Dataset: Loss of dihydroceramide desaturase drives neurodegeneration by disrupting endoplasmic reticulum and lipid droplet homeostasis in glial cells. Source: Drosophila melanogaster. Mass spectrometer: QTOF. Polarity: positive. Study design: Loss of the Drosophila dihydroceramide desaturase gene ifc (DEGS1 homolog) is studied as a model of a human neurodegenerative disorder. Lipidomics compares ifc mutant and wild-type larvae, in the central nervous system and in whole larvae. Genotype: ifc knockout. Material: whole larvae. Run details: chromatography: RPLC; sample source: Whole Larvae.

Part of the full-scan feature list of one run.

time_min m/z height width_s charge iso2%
15.01 740.518 7.0e3 13 - -
15.01 880.499 2.4e3 9 1 -
15.01 774.427 1.9e3 6 1 -
15.01 721.544 1.8e3 7 - -
15.01 441.298 1.8e3 11 - -
15.01 186.222 1.6e3 15 - -
15.02 138.092 2.2e3 12 - -
15.02 122.054 1.5e3 8 - -
15.04 765.530 3.5e3 10 2 -
15.04 1440.002 2.5e3 5 1 51
15.04 966.524 2.4e3 4 1 -
15.04 714.505 2.2e3 5 - -
15.04 863.512 6.0e3 9 1 -
15.04 914.510 4.2e3 10 1 18
15.04 987.783 2.9e3 7 1 -
15.04 1461.986 1.4e3 3 1 -
15.06 1418.021 4.8e3 5 1 43
15.06 1487.541 1.8e3 3 - -
15.06 976.480 1.6e3 7 - -
15.06 862.484 1.4e3 13 - -
15.06 825.529 1.2e3 9 - -
15.07 507.393 2.8e3 10 - -
15.07 898.486 1.6e3 8 - -
15.07 755.039 1.6e3 9 - -
15.07 862.498 1.3e3 7 - -
15.08 954.498 3.5e3 8 1 -
15.08 1144.304 2.2e3 6 - -
15.08 775.528 1.8e3 6 2 -
15.08 800.589 1.7e3 11 1 -
15.08 1592.079 1.5e3 5 - -
15.08 717.525 1.5e3 12 - -
15.08 876.505 1.5e3 9 - -
15.08 1179.305 1.4e3 5 2 -
15.08 1526.090 1.2e3 3 - -
15.09 816.612 3.5e3 10 - -
15.09 1574.068 1.9e3 4 2 -
15.09 1537.085 1.6e3 5 - -
15.09 1585.061 1.5e3 4 - -
15.09 1206.788 1.5e3 6 2 -
15.09 1190.803 1.4e3 4 2 -
